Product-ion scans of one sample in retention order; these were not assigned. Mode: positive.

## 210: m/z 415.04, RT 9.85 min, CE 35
vs (above 50% of base peak): 326.94. s (15-50%): 396.91. m (4-15%): 397.91 396.27 344.66 320.84 300.84. w (below 4%): 399.24 394.81 386.00 373.18 370.58 350.96 340.63 338.04 334.91 328.99 321.89 301.87 279.16 271.09 176.79.

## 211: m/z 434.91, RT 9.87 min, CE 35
vs (above 50% of base peak): 416.74 340.97. s (15-50%): 340.28. m (4-15%): 417.71 415.42 406.29 390.11 351.88 323.33 321.11 305.01 297.85 272.13 265.35. w (below 4%): 400.51 390.90 371.97 355.05 354.28 344.56 338.39 278.89.

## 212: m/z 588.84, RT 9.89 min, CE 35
vs (above 50% of base peak): 570.99. s (15-50%): 588.66 571.79 570.19 494.82 492.26 474.94 473.57 452.83. m (4-15%): 556.74 531.35 526.74 495.84 493.93 487.79 485.86 451.70 436.17 331.05 266.33. w (below 4%): 539.57 382.66.

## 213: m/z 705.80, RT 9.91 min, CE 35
vs (above 50% of base peak): 688.46 592.64. s (15-50%): 689.23 687.41 665.96 661.98 646.62 612.43 570.84. m (4-15%): 689.91 675.18 660.81 613.22 609.56 575.66 573.83 570.02 549.00 531.04 425.10 357.09 297.99.

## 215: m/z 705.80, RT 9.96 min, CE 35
vs (above 50% of base peak): 688.69 592.79. s (15-50%): 689.60 613.01 611.97 570.98 570.04. m (4-15%): 705.54 690.35 670.79 669.76 662.42 643.13 631.09 626.59 616.61 591.68 585.72 579.89 552.56 423.91 416.60.

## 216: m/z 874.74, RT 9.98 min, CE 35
vs (above 50% of base peak): 760.83 759.83. s (15-50%): 856.64 832.78 811.76 808.05 778.41 738.75 715.82 696.20 650.15 580.93 500.06 495.74. m (4-15%): 874.69 857.57 756.61 746.46 745.39 658.70 653.63 601.72.

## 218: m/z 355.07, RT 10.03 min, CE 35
vs (above 50% of base peak): 266.97. m (4-15%): 337.08 284.82. w (below 4%): 339.12 337.94 336.39 313.83 310.94 260.99.

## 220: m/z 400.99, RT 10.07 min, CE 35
vs (above 50% of base peak): 385.00. s (15-50%): 385.97 384.21 382.74. m (4-15%): 307.04. w (below 4%): 401.11 386.84 373.29 368.78 365.98 359.95 358.94 358.11 357.35 355.18 340.15 328.36 326.63 304.80 303.16 286.88 286.08.

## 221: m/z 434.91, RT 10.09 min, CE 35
vs (above 50% of base peak): 416.97. s (15-50%): 417.97 415.82 391.16 340.97 340.28 320.95. m (4-15%): 435.03 407.34 394.01 390.49 374.38 358.39 354.87 346.64 341.63 333.99 329.97 319.81 299.20 272.24 158.95.

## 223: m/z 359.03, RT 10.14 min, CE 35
vs (above 50% of base peak): 340.98. m (4-15%): 358.64 341.95 327.04 315.12 270.14 268.35 264.82. w (below 4%): 357.45 342.74 338.91 333.09 317.97 296.47 287.05 285.21 284.39 279.15 273.02 269.12 182.02 164.90.

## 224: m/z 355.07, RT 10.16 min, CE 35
vs (above 50% of base peak): 267.05. m (4-15%): 339.18 336.88 285.03. w (below 4%): 354.74 337.91 283.03 269.00 260.70 244.21.

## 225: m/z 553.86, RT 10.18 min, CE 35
vs (above 50% of base peak): 535.74. s (15-50%): 553.61 536.84 534.98 459.87 459.02 440.01. m (4-15%): 534.24 526.21 524.01 519.12 517.35 511.51 509.00 492.76 480.97 457.21 454.00 439.05 417.28 249.15 158.94.

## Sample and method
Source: Homo sapiens
Mass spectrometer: Thermo LTQ XL
Preparation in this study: Sweat pooled, frozen, lyophilized; SDS-PAGE in 2 gels (175 ug peptides or 2 ug protein), slices excised, in-gel digested, reversed-phase nanoLC-MS/MS (Easy-Spray PepMap) on LTQ XL.
This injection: treatment: exercise on treadmill; fraction: gel slice 5; material: sweat; method: gel loaded with 175ug_Peptide
Dataset: The in-gel proteomic characterization of exercise-induced sweat - (part III)
Repository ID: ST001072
